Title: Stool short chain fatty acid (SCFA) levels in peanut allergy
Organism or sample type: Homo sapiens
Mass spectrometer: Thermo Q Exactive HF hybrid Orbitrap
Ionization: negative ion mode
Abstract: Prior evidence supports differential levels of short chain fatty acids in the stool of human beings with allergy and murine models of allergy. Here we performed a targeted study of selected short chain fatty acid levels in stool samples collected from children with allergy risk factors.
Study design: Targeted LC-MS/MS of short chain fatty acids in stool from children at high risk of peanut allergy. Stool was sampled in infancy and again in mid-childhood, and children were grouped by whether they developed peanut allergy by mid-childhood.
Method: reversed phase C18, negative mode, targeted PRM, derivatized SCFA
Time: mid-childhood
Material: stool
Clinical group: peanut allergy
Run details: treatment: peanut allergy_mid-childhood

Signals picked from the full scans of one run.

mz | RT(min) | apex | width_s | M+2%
322.8932 | 5.58 | 5.0e3 | 2 | -
180.9300 | 5.58 | 9.9e3 | 2 | -
273.9235 | 5.58 | 6.4e3 | 12 | -
462.8795 | 5.58 | 6.4e3 | 8 | -
364.8780 | 5.58 | 6.2e3 | 4 | -
286.9123 | 5.58 | 5.8e3 | 2 | -
271.1190 | 5.58 | 5.7e3 | 2 | -
219.8451 | 5.58 | 5.5e3 | 4 | -
358.8612 | 5.58 | 5.5e3 | 5 | -
411.8815 | 5.58 | 5.4e3 | 2 | -
176.9000 | 5.58 | 5.3e3 | 3 | -
168.9477 | 5.59 | 9.1e3 | 5 | -
238.0831 | 5.59 | 1.7e4 | 4 | -
284.9248 | 5.59 | 7.6e3 | 34 | -
227.0534 | 5.59 | 7.6e3 | 9 | -
288.9006 | 5.59 | 6.9e3 | 10 | -
189.0763 | 5.59 | 6.4e3 | 14 | -
237.9075 | 5.59 | 5.1e3 | 3 | -
295.8819 | 5.60 | 6.4e3 | 7 | -
160.9141 | 5.61 | 8.6e3 | 6 | -
320.0502 | 5.61 | 6.0e3 | 2 | -
387.8759 | 5.61 | 5.9e3 | 7 | -
163.0392 | 5.61 | 5.8e3 | 5 | -
235.9918 | 5.61 | 9.5e3 | 2 | -
292.8705 | 5.61 | 7.8e3 | 32 | -
388.8743 | 5.61 | 6.3e3 | 11 | -
171.8312 | 5.62 | 6.8e3 | 5 | -
314.9242 | 5.62 | 5.8e3 | 10 | -
154.0137 | 5.62 | 8.8e3 | 40 | -
250.9156 | 5.62 | 5.8e3 | 4 | -
236.9121 | 5.62 | 5.4e3 | 2 | -
267.9239 | 5.62 | 5.3e3 | 13 | -
296.1253 | 5.63 | 9.3e3 | 3 | -
376.9040 | 5.63 | 7.1e3 | 26 | -
271.1190 | 5.63 | 5.7e3 | 3 | -
168.9477 | 5.63 | 6.0e3 | 3 | -
168.8355 | 5.63 | 5.3e3 | 3 | -
375.1427 | 5.64 | 6.8e3 | 2 | -
295.9054 | 5.64 | 6.6e3 | 21 | -
297.1531 | 5.64 | 5.4e3 | 2 | -
355.8937 | 5.64 | 5.0e3 | 6 | -
231.0873 | 5.64 | 5.9e3 | 4 | -
329.1370 | 5.65 | 1.0e4 | 2 | -
182.9210 | 5.65 | 6.7e3 | 4 | -
171.9404 | 5.65 | 6.3e3 | 12 | -
299.8508 | 5.65 | 5.3e3 | 2 | -
345.9019 | 5.65 | 5.3e3 | 3 | -
219.9309 | 5.65 | 5.1e3 | 4 | -
198.8851 | 5.65 | 5.1e3 | 1 | -
168.9194 | 5.66 | 6.2e3 | 28 | -
242.8751 | 5.66 | 5.1e3 | 2 | -
244.9477 | 5.66 | 1.1e4 | 85 | -
160.9144 | 5.67 | 9.0e3 | 3 | -
375.8439 | 5.67 | 6.6e3 | 6 | -
256.9207 | 5.67 | 6.0e3 | 10 | -
308.1254 | 5.67 | 5.3e3 | 2 | -
211.0972 | 5.67 | 1.2e4 | 19 | -
168.9231 | 5.67 | 7.2e3 | 14 | -
317.8924 | 5.67 | 6.6e3 | 30 | -
239.1287 | 5.67 | 6.3e3 | 6 | -
181.9312 | 5.67 | 5.0e3 | 3 | -
237.9244 | 5.68 | 5.3e3 | 2 | -
156.9867 | 5.68 | 5.2e3 | 1 | -
235.8615 | 5.68 | 1.1e4 | 11 | -
171.0192 | 5.68 | 6.2e3 | 4 | -
384.8940 | 5.68 | 6.5e3 | 4 | -
373.9055 | 5.68 | 6.1e3 | 4 | -
207.8774 | 5.68 | 5.7e3 | 7 | -
176.8166 | 5.69 | 2.1e4 | 93 | -
180.9229 | 5.69 | 1.0e4 | 4 | -
168.9480 | 5.69 | 7.9e3 | 3 | -
243.9560 | 5.69 | 7.6e3 | 46 | -
355.8939 | 5.69 | 6.0e3 | 3 | -
200.1285 | 5.69 | 5.4e3 | 2 | -
436.8774 | 5.69 | 1.2e4 | 42 | -
195.9676 | 5.69 | 5.1e3 | 1 | -
294.8852 | 5.70 | 1.2e4 | 41 | -
236.7588 | 5.70 | 8.1e3 | 53 | -
231.8711 | 5.70 | 6.4e3 | 3 | -
194.0076 | 5.70 | 2.8e4 | 2 | -
198.0280 | 5.70 | 1.2e4 | 2 | -
218.9340 | 5.70 | 8.3e3 | 70 | -
282.9366 | 5.70 | 8.1e3 | 61 | -
273.0983 | 5.70 | 7.8e3 | 11 | -
168.9472 | 5.70 | 6.8e3 | 1 | -
184.8892 | 5.70 | 6.2e3 | 2 | -
296.8904 | 5.71 | 1.4e4 | 32 | -
365.8893 | 5.71 | 1.3e4 | 10 | -
235.9898 | 5.71 | 1.1e4 | 6 | -
232.9878 | 5.71 | 8.6e3 | 1 | -
243.0873 | 5.71 | 8.5e3 | 7 | -
266.9102 | 5.71 | 6.8e3 | 4 | -
389.8920 | 5.71 | 5.7e3 | 3 | -
160.9819 | 5.71 | 5.3e3 | 3 | -
217.1078 | 5.71 | 9.7e3 | 12 | -
314.8742 | 5.71 | 7.9e3 | 2 | -
296.9475 | 5.71 | 7.2e3 | 3 | -
230.7661 | 5.72 | 2.5e4 | 11 | -
377.8580 | 5.72 | 1.3e4 | 3 | -
283.0648 | 5.72 | 1.1e4 | 14 | -
222.8857 | 5.72 | 1.1e4 | 94 | -
288.9727 | 5.72 | 1.0e4 | 2 | -
392.8701 | 5.72 | 8.3e3 | 31 | -
151.0502 | 5.72 | 2.6e4 | 1 | -
297.9620 | 5.72 | 2.6e4 | 8 | -
157.8715 | 5.72 | 6.6e3 | 6 | -
296.9677 | 5.73 | 8.5e3 | 3 | -
450.0717 | 5.73 | 2.2e4 | 6 | -
271.0647 | 5.73 | 1.7e4 | 2 | -
232.7638 | 5.74 | 2.6e4 | 29 | -
429.1208 | 5.74 | 1.9e4 | 5 | -
236.0466 | 5.74 | 1.6e4 | 7 | -
259.0656 | 5.74 | 1.1e4 | 2 | -
157.0861 | 5.74 | 1.0e4 | 5 | -
477.9738 | 5.74 | 2.4e4 | 5 | -
297.0009 | 5.74 | 1.7e4 | 3 | -
250.9647 | 5.74 | 1.0e4 | 21 | -
433.1334 | 5.74 | 2.6e4 | 6 | -
300.9967 | 5.74 | 2.3e4 | 6 | -
288.9367 | 5.74 | 2.2e4 | 7 | -
150.0187 | 5.74 | 2.0e4 | 4 | -
329.1548 | 5.74 | 1.8e4 | 5 | -
448.0713 | 5.74 | 1.6e4 | 3 | -
372.9963 | 5.74 | 1.6e4 | 6 | -
213.0224 | 5.74 | 1.5e4 | 4 | -
230.8997 | 5.74 | 1.4e4 | 27 | -
272.8990 | 5.74 | 1.3e4 | 19 | -
442.8945 | 5.74 | 1.3e4 | 6 | -
183.0268 | 5.75 | 2.5e4 | 2 | -
197.8115 | 5.75 | 1.6e4 | 5 | -
333.0511 | 5.75 | 1.5e4 | 1 | -
196.3429 | 5.75 | 1.4e4 | 3 | -
273.0923 | 5.75 | 1.9e4 | 5 | -
323.9380 | 5.75 | 1.9e4 | 7 | -
230.0956 | 5.75 | 1.8e4 | 5 | -
431.1277 | 5.75 | 1.5e4 | 6 | -
340.0032 | 5.75 | 1.4e4 | 5 | -
300.9766 | 5.75 | 1.4e4 | 6 | -
313.1236 | 5.75 | 1.4e4 | 5 | -
356.9244 | 5.75 | 1.1e4 | 5 | -
399.9574 | 5.76 | 2.0e4 | 7 | -
286.9701 | 5.76 | 1.7e4 | 3 | -
178.0612 | 5.76 | 1.6e4 | 3 | -
298.9437 | 5.76 | 1.6e4 | 16 | -
433.8714 | 5.76 | 1.6e4 | 69 | -
292.9871 | 5.76 | 1.1e4 | 3 | -
293.9536 | 5.77 | 2.7e4 | 5 | -
176.0458 | 5.77 | 1.9e4 | 6 | -
322.9045 | 5.77 | 1.8e4 | 12 | -
343.0017 | 5.77 | 1.8e4 | 6 | -
215.0920 | 5.77 | 1.7e4 | 6 | -
420.8415 | 5.77 | 1.6e4 | 4 | -
402.8990 | 5.77 | 1.5e4 | 71 | -
339.9829 | 5.77 | 1.4e4 | 3 | -
196.3430 | 5.77 | 1.4e4 | 4 | -
298.9698 | 5.77 | 1.2e4 | 4 | -
328.9511 | 5.78 | 2.7e4 | 6 | -
179.0646 | 5.78 | 1.8e4 | 6 | -
188.9326 | 5.78 | 1.6e4 | 32 | -
200.1656 | 5.79 | 2.5e4 | 4 | -
312.0725 | 5.79 | 1.7e4 | 2 | -
275.9061 | 5.79 | 1.4e4 | 3 | -
203.3271 | 5.79 | 2.6e4 | 4 | -
295.9823 | 5.79 | 2.5e4 | 6 | -
232.9892 | 5.79 | 2.5e4 | 4 | -
318.9221 | 5.79 | 1.8e4 | 7 | -
282.0732 | 5.79 | 1.5e4 | 2 | -
209.8817 | 5.79 | 1.4e4 | 2 | -
316.8968 | 5.79 | 1.2e4 | 3 | -
371.9833 | 5.79 | 1.2e4 | 2 | -
294.9431 | 5.80 | 2.3e4 | 5 | -
224.9212 | 5.80 | 1.8e4 | 49 | -
185.0814 | 5.80 | 1.7e4 | 6 | -
320.9191 | 5.80 | 1.3e4 | 4 | -
297.9776 | 5.80 | 1.2e4 | 2 | -
425.0989 | 5.80 | 2.8e4 | 6 | -
231.0306 | 5.80 | 2.4e4 | 6 | -
174.9138 | 5.80 | 1.9e4 | 9 | -
182.8968 | 5.80 | 1.7e4 | 7 | -
169.0499 | 5.80 | 1.5e4 | 3 | -
390.9016 | 5.80 | 1.5e4 | 10 | -
164.0457 | 5.80 | 1.4e4 | 4 | -
239.1228 | 5.80 | 2.3e4 | 2 | -
322.0626 | 5.80 | 2.1e4 | 3 | -
322.9139 | 5.80 | 2.0e4 | 100 | -
272.8990 | 5.80 | 1.9e4 | 3 | -
211.0972 | 5.80 | 1.8e4 | 4 | -
283.9135 | 5.80 | 1.7e4 | 83 | -
234.0430 | 5.80 | 1.6e4 | 2 | -
227.9665 | 5.80 | 1.4e4 | 14 | -
154.9228 | 5.80 | 9.9e3 | 40 | -
248.9094 | 5.81 | 2.1e4 | 3 | -
296.1251 | 5.81 | 2.0e4 | 1 | -
245.1605 | 5.81 | 1.8e4 | 32 | -
213.0223 | 5.81 | 1.6e4 | 3 | -
180.9292 | 5.81 | 1.2e4 | 8 | -
384.8849 | 5.81 | 1.1e4 | 3 | -
407.9706 | 5.81 | 1.8e4 | 3 | -
174.9964 | 5.81 | 1.7e4 | 14 | -
198.9221 | 5.81 | 1.5e4 | 6 | -
261.8509 | 5.81 | 1.5e4 | 3 | -
294.9701 | 5.81 | 1.4e4 | 2 | -
286.9083 | 5.81 | 1.3e4 | 14 | -
230.8998 | 5.81 | 1.3e4 | 66 | -
235.9906 | 5.81 | 1.2e4 | 7 | -
180.8122 | 5.81 | 7.8e3 | 5 | -
182.6499 | 5.81 | 7.3e3 | 1 | -
224.9127 | 5.82 | 1.2e4 | 15 | -
171.1018 | 5.82 | 1.1e4 | 1 | -
188.2236 | 5.82 | 1.1e4 | 3 | -
316.9062 | 5.82 | 2.0e4 | 68 | -
232.9902 | 5.82 | 1.0e4 | 2 | -
165.0549 | 5.82 | 8.9e3 | 59 | -
258.0353 | 5.83 | 2.2e4 | 2 | -
178.0615 | 5.83 | 1.6e4 | 2 | -
415.1265 | 5.83 | 1.3e4 | 2 | -
218.9700 | 5.83 | 1.2e4 | 66 | -
209.9350 | 5.83 | 1.2e4 | 65 | -
294.9853 | 5.83 | 1.2e4 | 64 | -
282.9498 | 5.83 | 1.1e4 | 6 | -
229.9723 | 5.83 | 9.7e3 | 2 | -
259.0137 | 5.83 | 8.6e3 | 8 | -
388.8742 | 5.83 | 7.6e3 | 2 | -
317.8924 | 5.83 | 8.7e3 | 27 | -
437.1479 | 5.83 | 8.6e3 | 1 | -
447.1768 | 5.83 | 1.9e4 | 2 | -
324.8826 | 5.83 | 1.8e4 | 13 | -
307.8562 | 5.83 | 1.5e4 | 2 | -
333.8987 | 5.83 | 1.3e4 | 43 | -
160.9143 | 5.83 | 9.7e3 | 5 | -
287.9060 | 5.83 | 9.2e3 | 64 | -
337.8892 | 5.83 | 8.8e3 | 21 | -
172.0689 | 5.83 | 7.5e3 | 50 | -
185.9155 | 5.83 | 7.1e3 | 3 | -
277.0943 | 5.84 | 2.4e4 | 3 | -
207.0118 | 5.84 | 1.6e4 | 7 | -
388.8916 | 5.84 | 1.1e4 | 35 | -
342.9477 | 5.84 | 1.1e4 | 12 | -
377.8674 | 5.84 | 1.0e4 | 24 | -
256.8950 | 5.84 | 9.0e3 | 21 | -
391.8973 | 5.84 | 8.2e3 | 6 | -
261.8925 | 5.84 | 8.1e3 | 63 | -
224.8828 | 5.84 | 8.1e3 | 48 | -
204.8924 | 5.84 | 7.2e3 | 8 | -
295.8819 | 5.84 | 7.1e3 | 30 | -
291.8652 | 5.84 | 7.0e3 | 22 | -
295.9055 | 5.84 | 6.4e3 | 5 | -
377.8576 | 5.84 | 5.3e3 | 2 | -
222.8857 | 5.85 | 1.3e4 | 27 | -
403.8786 | 5.85 | 1.1e4 | 21 | -
153.0519 | 5.85 | 1.1e4 | 1 | -
222.9060 | 5.85 | 1.0e4 | 45 | -
244.9602 | 5.85 | 9.3e3 | 26 | -
222.9108 | 5.85 | 5.8e3 | 3 | -
185.0062 | 5.85 | 9.7e3 | 46 | -
188.8871 | 5.85 | 9.6e3 | 10 | -
201.9056 | 5.85 | 8.8e3 | 6 | -
166.9425 | 5.85 | 8.7e3 | 6 | -
187.8882 | 5.85 | 8.2e3 | 63 | -
369.8613 | 5.85 | 7.3e3 | 33 | -
243.1236 | 5.85 | 5.6e3 | 2 | -
437.8489 | 5.86 | 9.5e3 | 5 | -
282.0733 | 5.86 | 9.2e3 | 5 | -
163.9406 | 5.86 | 9.2e3 | 65 | -
255.0334 | 5.86 | 8.1e3 | 2 | -
273.0983 | 5.86 | 7.4e3 | 45 | -
390.8921 | 5.86 | 5.6e3 | 2 | -
250.0469 | 5.86 | 1.5e4 | 4 | -
369.9060 | 5.86 | 8.7e3 | 32 | -
290.8737 | 5.86 | 8.2e3 | 63 | -
392.8701 | 5.86 | 6.9e3 | 62 | -
174.9135 | 5.87 | 1.5e4 | 2 | -
235.8604 | 5.87 | 1.0e4 | 2 | -
316.8972 | 5.87 | 1.0e4 | 29 | -
345.9020 | 5.87 | 6.9e3 | 1 | -
168.9477 | 5.87 | 6.8e3 | 3 | -
273.9235 | 5.87 | 6.2e3 | 3 | -
227.0535 | 5.87 | 5.6e3 | 18 | -
272.8900 | 5.87 | 5.6e3 | 6 | -
256.9207 | 5.87 | 5.5e3 | 9 | -
240.9108 | 5.87 | 1.3e4 | 60 | -
356.8310 | 5.87 | 7.3e3 | 26 | -
160.9819 | 5.87 | 5.9e3 | 2 | -
242.8750 | 5.87 | 5.3e3 | 3 | -
175.0604 | 5.87 | 5.2e3 | 3 | -
183.0269 | 5.88 | 1.1e4 | 64 | -
291.8748 | 5.88 | 8.4e3 | 25 | -
191.9307 | 5.88 | 7.0e3 | 12 | -
365.8894 | 5.88 | 8.8e3 | 9 | -
170.8702 | 5.88 | 7.2e3 | 63 | -
189.0763 | 5.88 | 6.1e3 | 28 | -
306.9378 | 5.88 | 5.7e3 | 2 | -
225.9154 | 5.89 | 9.4e3 | 45 | -
290.9034 | 5.89 | 9.2e3 | 15 | -
187.8730 | 5.89 | 9.1e3 | 14 | -
172.9290 | 5.89 | 6.8e3 | 11 | -
411.8552 | 5.89 | 6.7e3 | 49 | -
226.1104 | 5.89 | 6.7e3 | 21 | -
345.8645 | 5.89 | 6.2e3 | 16 | -
159.8859 | 5.89 | 6.0e3 | 4 | -
352.8728 | 5.89 | 5.5e3 | 7 | -
194.9365 | 5.89 | 5.5e3 | 6 | -
312.9356 | 5.89 | 5.2e3 | 5 | -
231.8631 | 5.89 | 5.1e3 | 4 | -
181.0159 | 5.89 | 9.8e3 | 7 | -
243.0873 | 5.89 | 7.3e3 | 5 | -
207.9844 | 5.89 | 6.2e3 | 2 | -
375.8440 | 5.89 | 5.8e3 | 1 | -
315.8640 | 5.89 | 1.1e4 | 14 | -
325.8624 | 5.89 | 9.8e3 | 19 | -
218.9341 | 5.89 | 9.7e3 | 40 | -
168.9481 | 5.89 | 7.8e3 | 4 | -
243.9561 | 5.89 | 7.4e3 | 61 | -
336.1205 | 5.89 | 7.0e3 | 2 | -
324.8589 | 5.89 | 6.8e3 | 3 | -
244.9854 | 5.89 | 6.0e3 | 2 | -
208.9828 | 5.89 | 6.0e3 | 4 | -
161.8932 | 5.89 | 5.5e3 | 3 | -
342.8251 | 5.89 | 5.1e3 | 3 | -
322.8932 | 5.89 | 5.0e3 | 2 | -
302.0455 | 5.90 | 7.6e3 | 2 | -
180.8125 | 5.90 | 6.9e3 | 4 | -
160.9144 | 5.90 | 1.0e4 | 2 | -
180.9296 | 5.90 | 8.8e3 | 5 | -
294.8853 | 5.90 | 8.5e3 | 29 | -
210.9832 | 5.90 | 7.8e3 | 21 | -
215.9262 | 5.91 | 1.1e4 | 48 | -
204.9563 | 5.91 | 5.4e3 | 4 | -
430.9287 | 5.91 | 5.4e3 | 7 | -
301.9346 | 5.91 | 5.3e3 | 2 | -
282.9539 | 5.91 | 8.2e3 | 41 | -
196.8846 | 5.91 | 7.9e3 | 47 | -
252.0989 | 5.92 | 1.6e4 | 3 | -
174.9143 | 5.92 | 1.5e4 | 4 | -
351.0949 | 5.92 | 1.3e4 | 3 | -
305.0894 | 5.92 | 8.5e3 | 2 | -
226.9003 | 5.92 | 6.2e3 | 13 | -
207.8777 | 5.92 | 5.7e3 | 7 | -
384.8628 | 5.92 | 5.3e3 | 10 | -
164.0345 | 5.92 | 5.3e3 | 3 | -
235.8619 | 5.92 | 9.9e3 | 4 | -
153.9324 | 5.92 | 6.1e3 | 9 | -
268.9209 | 5.92 | 5.3e3 | 10 | -
231.0873 | 5.92 | 5.3e3 | 3 | -
207.0507 | 5.92 | 7.3e3 | 4 | -
209.9186 | 5.93 | 7.0e3 | 63 | -
462.8795 | 5.93 | 6.2e3 | 12 | -
463.8965 | 5.93 | 6.0e3 | 10 | -
222.9108 | 5.94 | 6.2e3 | 3 | -
390.8747 | 5.94 | 6.0e3 | 6 | -
174.9971 | 5.96 | 1.5e4 | 4 | -
388.8744 | 5.96 | 6.4e3 | 8 | -
360.8581 | 5.96 | 5.1e3 | 4 | -
190.0140 | 5.96 | 1.0e4 | 3 | -
171.8312 | 5.96 | 8.7e3 | 9 | -
170.8325 | 5.96 | 8.5e3 | 60 | -
375.8440 | 5.96 | 6.4e3 | 7 | -
180.8121 | 5.96 | 6.4e3 | 6 | -
283.9471 | 5.96 | 5.3e3 | 4 | -
325.9013 | 5.97 | 1.2e4 | 67 | -
180.9295 | 5.97 | 9.6e3 | 5 | -
168.9476 | 5.97 | 7.4e3 | 3 | -
345.9020 | 5.97 | 5.8e3 | 5 | -
354.9577 | 5.97 | 5.6e3 | 2 | -
199.9392 | 5.97 | 1.4e4 | 60 | -
160.9143 | 5.97 | 8.9e3 | 9 | -
197.8074 | 5.97 | 6.8e3 | 11 | -
324.8590 | 5.97 | 6.4e3 | 9 | -
327.9742 | 5.98 | 1.5e4 | 66 | -
255.8221 | 5.98 | 1.2e4 | 54 | -
250.0469 | 5.98 | 1.2e4 | 3 | -
161.8933 | 5.98 | 6.5e3 | 36 | -
387.8761 | 5.98 | 6.3e3 | 62 | -
168.9195 | 5.98 | 5.6e3 | 4 | -
247.9237 | 5.98 | 2.3e4 | 66 | -
209.8334 | 5.98 | 2.0e4 | 47 | -
236.9362 | 5.98 | 6.6e3 | 6 | -
189.8701 | 5.98 | 6.5e3 | 7 | -
398.8870 | 5.98 | 5.9e3 | 7 | -
231.0873 | 5.98 | 5.5e3 | 9 | -
194.9882 | 5.98 | 5.4e3 | 3 | -
469.9135 | 5.98 | 5.3e3 | 4 | -
337.0793 | 5.98 | 2.1e4 | 3 | -
409.0770 | 5.98 | 1.9e4 | 4 | -
265.9108 | 5.98 | 1.8e4 | 66 | -
200.9971 | 5.98 | 1.8e4 | 3 | -
327.0505 | 5.98 | 7.6e3 | 2 | -
267.8871 | 5.98 | 7.6e3 | 63 | -
379.0633 | 5.98 | 6.7e3 | 3 | -
264.9286 | 5.98 | 6.5e3 | 14 | -
172.8295 | 5.98 | 6.3e3 | 3 | -
468.8972 | 5.98 | 5.8e3 | 3 | -
350.8587 | 5.98 | 5.6e3 | 16 | -
199.0020 | 5.98 | 5.4e3 | 4 | -
225.0016 | 5.98 | 5.2e3 | 5 | -
202.9179 | 5.98 | 5.0e3 | 4 | -
377.0662 | 5.99 | 1.8e4 | 4 | -
316.8876 | 5.99 | 1.1e4 | 22 | -
244.8975 | 5.99 | 7.3e3 | 21 | -
286.9124 | 5.99 | 5.9e3 | 4 | -
